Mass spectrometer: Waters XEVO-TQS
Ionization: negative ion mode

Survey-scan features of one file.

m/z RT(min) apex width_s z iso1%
304.909 9.35 1.8e7 6 - -
146.873 9.35 1.8e7 10 - -
147.001 9.35 1.8e7 10 - -
147.130 9.35 1.7e7 8 - -
146.937 9.35 1.7e7 10 - -
146.681 9.35 1.6e7 10 - -
304.973 9.35 1.6e7 6 - -
147.065 9.35 1.6e7 10 - -
146.489 9.35 1.6e7 8 - -
305.101 9.35 1.5e7 6 - -
304.717 9.35 1.5e7 6 - -
305.037 9.35 1.4e7 6 - -
146.553 9.35 1.3e7 10 - -
147.194 9.35 1.3e7 10 - -
304.525 9.35 1.2e7 10 - -
190.675 9.35 1.1e7 8 - -
190.739 9.38 1.3e7 8 - -
191.059 9.38 1.2e7 6 - -
190.995 9.38 1.1e7 8 - -
190.803 9.38 1.1e7 8 - -
